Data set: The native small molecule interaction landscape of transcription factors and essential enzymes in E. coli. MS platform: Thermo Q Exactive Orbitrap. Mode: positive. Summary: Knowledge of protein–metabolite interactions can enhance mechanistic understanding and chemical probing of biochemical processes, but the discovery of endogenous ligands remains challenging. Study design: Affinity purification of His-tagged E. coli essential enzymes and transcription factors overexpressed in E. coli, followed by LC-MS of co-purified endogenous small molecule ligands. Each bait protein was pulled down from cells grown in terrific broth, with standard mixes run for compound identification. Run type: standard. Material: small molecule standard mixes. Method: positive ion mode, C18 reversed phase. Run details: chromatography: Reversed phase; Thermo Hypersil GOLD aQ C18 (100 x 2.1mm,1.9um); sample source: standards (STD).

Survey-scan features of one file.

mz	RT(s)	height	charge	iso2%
459.240	398	2.1e6	1	13
267.268	398	1.4e6	1	-
337.182	398	1.0e6	1	9
376.342	398	8.0e5	1	-
285.279	398	6.7e5	1	-
407.293	398	6.2e5	1	-
299.294	398	5.5e5	1	-
449.211	398	4.0e5	1	33
413.235	398	3.4e5	1	-
391.284	402	1.8e7	1	4
413.266	402	1.3e7	1	4
279.159	402	2.3e6	1	-
491.209	402	9.3e5	1	17
803.542	402	3.9e5	-	-
163.039	402	3.1e5	-	-
226.951	403	1.1e6	-	-
436.342	403	7.5e5	1	-
167.034	403	6.9e5	-	-
500.294	405	2.4e6	1	9
371.315	405	7.5e5	1	-
393.299	405	5.2e5	1	-
552.196	406	3.7e5	1	30
459.302	409	1.2e6	1	-
489.313	409	7.7e5	1	-
369.318	409	6.5e5	1	-
585.240	417	3.2e6	1	4
339.198	417	1.5e6	1	19
357.208	417	1.4e6	1	-
590.195	417	7.4e5	1	-
519.438	417	3.3e5	1	-
371.224	418	8.9e5	-	-
299.294	418	4.6e5	1	-
636.460	418	3.9e5	-	-
595.584	418	3.8e5	1	-
410.260	418	3.1e5	-	-
359.333	419	6.1e5	1	14
312.326	419	5.5e5	1	-
367.300	419	5.3e5	1	-
213.127	419	4.7e5	-	-
419.337	419	3.2e5	-	-
338.342	421	2.6e6	1	-
219.174	422	4.0e5	1	-
801.552	422	3.5e5	1	-
492.193	423	6.0e5	1	25
409.329	423	3.2e5	-	-
494.319	427	6.7e6	1	4
477.293	427	5.6e6	1	5
499.274	427	2.4e6	1	6
421.230	427	1.7e6	1	4
365.167	427	8.2e5	1	5
253.042	427	3.6e5	-	-
522.350	427	3.1e5	1	-
328.321	428	3.3e5	-	-
383.334	432	6.3e5	-	-
385.331	432	5.2e5	-	-
639.629	433	5.0e6	1	15
309.297	433	5.9e5	-	-
315.308	433	3.6e5	1	-
587.309	435	6.3e5	1	9
679.448	438	4.4e5	1	-
613.272	440	7.0e6	1	4
618.227	440	2.0e6	1	5
530.305	441	3.1e5	1	-
343.339	444	5.4e7	-	-
593.598	444	1.8e7	1	9
330.327	444	2.0e6	-	-
566.212	444	4.7e5	1	27
310.310	444	3.4e5	-	-
226.951	445	5.3e5	-	-
638.656	445	4.6e5	-	-
346.339	445	4.0e5	-	-
481.153	445	3.5e5	1	23
615.580	446	5.1e6	1	9
476.198	446	1.5e6	1	24
369.122	446	5.0e5	1	-
459.172	446	4.3e5	1	23
632.276	447	1.2e6	1	-
536.165	447	5.9e5	1	27
654.259	447	5.8e5	1	-
692.522	449	4.5e5	1	18
397.349	451	3.4e5	1	-
399.347	452	1.1e6	1	-
365.321	452	7.3e5	-	-
481.473	459	7.8e5	1	-
641.303	463	1.0e7	1	5
646.258	463	3.5e6	1	5
510.311	463	3.5e5	1	-
550.217	465	4.5e6	1	30
625.381	465	1.9e6	1	9
533.191	465	4.0e5	1	26
555.173	465	3.8e5	1	34
647.363	465	3.3e5	1	-
610.184	467	1.2e6	1	40
660.308	471	5.5e6	1	4
682.290	471	2.7e6	1	4
970.613	471	6.5e5	1	18
677.663	473	4.9e5	1	-
389.339	473	4.0e5	1	-
421.276	473	3.9e5	1	-
344.342	477	1.4e7	-	-
371.370	477	6.3e5	-	-
427.378	477	4.4e5	-	-
509.504	485	8.1e6	1	6
531.486	485	2.5e6	1	8
445.310	486	1.7e7	1	7
467.292	486	9.4e6	1	6
329.323	486	9.0e6	-	-
624.236	486	1.9e6	1	39
345.335	486	1.6e6	-	-
345.345	486	1.3e6	-	-
311.312	486	1.1e6	-	-
363.231	486	7.7e5	1	-
684.202	486	5.7e5	1	53
427.299	486	5.3e5	1	-
653.644	486	4.7e5	-	-
669.334	491	6.8e6	1	6
674.289	491	2.7e6	1	6
365.321	492	6.7e5	1	-
395.273	496	3.4e5	1	-
663.453	498	1.9e8	1	11
685.435	498	3.2e7	1	12
764.573	498	8.5e6	1	16
721.505	498	7.8e6	1	12
708.510	498	7.1e6	1	12
750.557	498	5.9e6	1	14
973.758	498	5.1e6	1	30
736.541	498	5.0e6	1	13
607.390	498	3.2e6	1	9
694.495	498	2.4e6	1	10
680.479	498	1.6e6	1	11
763.377	498	1.3e6	1	40
731.489	498	8.1e5	1	19
790.401	498	7.7e5	1	20
327.077	498	6.8e5	1	-
836.407	498	5.6e5	1	21
742.495	498	3.8e5	1	-
495.265	498	3.7e5	1	-
735.660	501	3.2e5	-	-
523.519	503	8.3e5	1	-
328.339	504	6.8e5	-	-
572.488	511	3.2e6	1	9
577.444	511	1.5e6	1	8
383.315	511	1.1e6	1	-
698.254	511	4.1e5	1	49
365.321	512	5.7e5	-	-
847.840	518	4.6e5	1	23
537.535	520	1.2e8	1	7
559.517	520	3.7e7	1	8
582.592	520	3.5e6	1	8
282.278	520	3.1e6	1	2
595.587	520	2.9e6	1	7
610.624	520	1.5e6	1	8
281.294	520	7.7e5	1	-
678.462	520	3.9e5	1	-
637.459	521	5.0e5	1	-
697.365	524	2.0e6	1	7
702.320	524	8.0e5	1	-
563.551	531	3.2e5	1	-
551.551	542	1.5e6	1	7
573.533	542	4.3e5	1	-
621.630	551	4.2e5	1	-
837.522	557	5.2e5	-	-
638.655	564	2.1e6	1	9
652.671	564	5.8e5	1	-
692.516	564	3.7e5	1	-
565.566	566	9.7e7	1	8
587.548	566	3.4e7	1	8
623.619	566	4.4e6	1	8
610.624	566	4.3e6	1	10
282.278	566	1.2e6	1	-
310.309	566	9.9e5	1	-
596.610	566	4.9e5	1	-
665.490	566	3.5e5	1	16
725.396	569	3.7e5	1	-
551.503	575	5.7e5	1	-
591.496	576	6.5e5	1	9
